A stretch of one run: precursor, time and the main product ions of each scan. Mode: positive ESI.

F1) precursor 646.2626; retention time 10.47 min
129.9923=75% 158.9646=78% 200.9534=82% 218.9331=75%
228.9604=79% 475.2119=80% 505.8783=72% 524.5934=71%
563.2844=91% 646.2659=100%

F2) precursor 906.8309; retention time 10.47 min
226.9538=40% 278.1727=26% 362.9301=54% 430.9173=100%
498.9156=44% 566.9028=49% 702.8812=39% 742.5605=37%
768.5815=45% 769.5847=53%

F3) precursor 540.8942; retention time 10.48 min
135.0037=72% 158.9612=54% 200.9560=100% 226.9530=26%
254.2811=20% 311.9308=20% 473.1966=21% 473.8246=21%
537.6810=25% 538.6253=22%

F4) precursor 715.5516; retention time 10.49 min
184.0709=83% 200.9506=51% 226.9522=34% 363.2785=30%
398.8835=27% 647.5616=100% 647.8719=31% 648.5715=74%
649.5579=41% 713.6661=27%

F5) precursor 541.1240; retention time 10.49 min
135.0052=29% 150.1390=29% 158.9585=17% 200.9537=100%
202.9911=23% 225.0682=23% 481.2090=19% 488.8443=22%
512.3312=23% 541.1299=46%

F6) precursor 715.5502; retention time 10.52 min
159.9713=9% 184.0706=18% 226.9537=10% 270.9761=9%
310.9310=15% 336.9258=11% 378.9211=14% 647.5649=100%
648.5663=29% 649.5673=12%

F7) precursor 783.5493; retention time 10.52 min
146.9820=34% 158.9655=39% 184.0775=82% 195.0097=27%
226.9509=30% 378.9198=29% 647.5668=100% 648.5746=31%
721.4862=29% 780.5436=31%

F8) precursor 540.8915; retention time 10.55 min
135.0045=29% 162.0193=23% 172.0939=22% 175.9664=24%
200.9531=100% 226.9528=38% 336.9294=60% 400.9291=29%
404.9120=46% 446.9041=29%

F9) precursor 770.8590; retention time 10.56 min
184.0767=56% 226.9528=41% 362.9331=63% 387.8199=18%
430.9147=97% 498.9135=38% 566.8844=36% 766.5964=18%
767.5740=40% 768.5942=100%

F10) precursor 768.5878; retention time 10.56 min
164.0089=28% 184.0731=79% 226.9530=100% 362.9302=95%
629.5441=20% 707.5026=32% 709.5228=48% 725.5150=28%
766.5826=44% 768.5918=86%

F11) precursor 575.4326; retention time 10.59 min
129.9863=34% 217.1551=21% 254.9774=21% 265.9765=23%
271.1114=20% 294.9554=22% 463.3127=37% 572.5184=25%
573.5198=25% 575.4326=100%

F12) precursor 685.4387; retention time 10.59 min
146.9855=22% 162.9351=19% 181.9540=19% 224.0631=20%
226.9500=21% 291.1668=25% 378.9276=23% 387.2165=20%
683.4358=19% 685.4366=100%

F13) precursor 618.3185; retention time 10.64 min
315.0599=15% 333.0695=29% 334.0726=12% 335.0686=12%
521.2285=100% 522.2306=39% 523.2241=50% 524.2318=14%
550.4199=9% 577.2866=9%

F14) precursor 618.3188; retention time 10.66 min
226.9531=12% 315.0574=26% 333.0708=35% 334.0760=22%
335.0678=28% 521.2285=100% 522.2326=31% 523.2318=68%
524.2183=12% 579.2891=14%

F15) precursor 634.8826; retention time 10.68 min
158.9669=21% 175.0331=7% 226.9543=100% 256.2629=6%
283.2675=7% 294.9382=11% 296.0125=6% 296.1563=6%
362.9318=13% 446.8957=6%

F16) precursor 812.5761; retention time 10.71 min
150.1295=100% 184.0740=91% 207.9997=32% 226.9512=46%
270.9748=27% 336.9321=55% 404.9189=30% 742.5687=21%
746.5135=31% 810.6039=29%

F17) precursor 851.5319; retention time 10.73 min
150.1317=20% 158.9630=50% 226.9535=100% 239.9761=22%
461.8920=20% 647.5569=26% 747.5202=20% 780.5669=23%
782.5708=39% 848.6558=28%

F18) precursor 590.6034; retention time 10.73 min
132.9910=26% 158.9660=22% 200.9616=27% 226.9464=49%
281.2971=36% 321.2080=26% 366.9001=23% 409.2205=24%
587.5578=28% 590.6080=100%

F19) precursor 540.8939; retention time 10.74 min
129.9873=18% 135.0038=20% 158.9660=24% 200.9539=100%
226.9568=22% 282.3146=15% 363.1988=17% 437.2340=16%
537.6190=25% 538.3575=14%

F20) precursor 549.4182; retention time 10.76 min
137.1334=30% 150.1276=100% 252.9191=29% 310.3195=30%
355.3012=40% 356.3010=34% 439.3901=30% 481.2920=30%
547.3801=49% 549.4163=58%

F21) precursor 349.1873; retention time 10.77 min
129.9855=7% 158.9660=16% 164.1440=17% 236.2020=5%
293.1398=15% 349.1913=100%

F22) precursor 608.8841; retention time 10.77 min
135.0026=23% 158.9650=20% 200.9557=100% 226.9520=15%
270.9817=23% 272.2956=14% 295.1810=14% 336.9241=14%
445.9117=14% 605.4174=14%

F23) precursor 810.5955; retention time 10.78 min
150.1296=100% 184.0762=83% 207.9987=27% 226.9553=25%
336.9321=38% 404.9188=24% 742.5640=37% 808.5883=25%
808.8728=18% 810.5982=18%

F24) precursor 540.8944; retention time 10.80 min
132.9933=27% 135.0050=25% 150.1317=20% 158.9645=36%
200.9524=100% 250.8786=21% 292.2375=20% 305.9630=21%
361.1574=19% 539.3416=19%

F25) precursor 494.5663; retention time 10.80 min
150.1268=18% 195.1042=18% 226.2222=16% 242.9543=16%
282.3139=16% 295.1570=16% 357.1530=21% 375.1945=20%
453.3399=19% 494.5647=100%

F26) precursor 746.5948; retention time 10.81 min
184.0749=100% 226.9545=10% 270.9797=10% 336.9305=11%
362.9286=10% 605.5558=21% 606.5591=15% 684.5076=7%
742.5714=7% 746.5946=10%

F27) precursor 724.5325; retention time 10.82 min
158.9676=68% 164.0049=89% 184.0758=100% 185.0759=83%
226.9519=74% 337.2733=94% 363.2857=60% 681.4893=73%
685.4435=65% 686.4494=56%

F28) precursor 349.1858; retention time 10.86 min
174.1312=23% 213.1035=41% 266.1371=39% 296.1049=39%
308.2964=12% 332.1464=28% 347.2507=26% 349.1896=100%

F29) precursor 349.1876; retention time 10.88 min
140.9609=28% 158.9660=18% 197.0773=24% 291.1600=23%
317.2007=36% 346.0427=6% 349.1874=100%

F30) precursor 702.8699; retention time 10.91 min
158.9657=11% 160.0267=7% 226.9539=100% 279.2691=9%
294.9402=22% 337.2708=11% 339.2952=10% 362.9326=14%
430.9186=11% 471.0819=7%

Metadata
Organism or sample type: Homo sapiens
Acquired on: maXis
Method: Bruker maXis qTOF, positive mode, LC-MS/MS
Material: sputum
Extract: ethyl acetate then methanol
Clinical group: cystic fibrosis
Dataset: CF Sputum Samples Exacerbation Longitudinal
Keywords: cystic fibrosis, sputum
Repository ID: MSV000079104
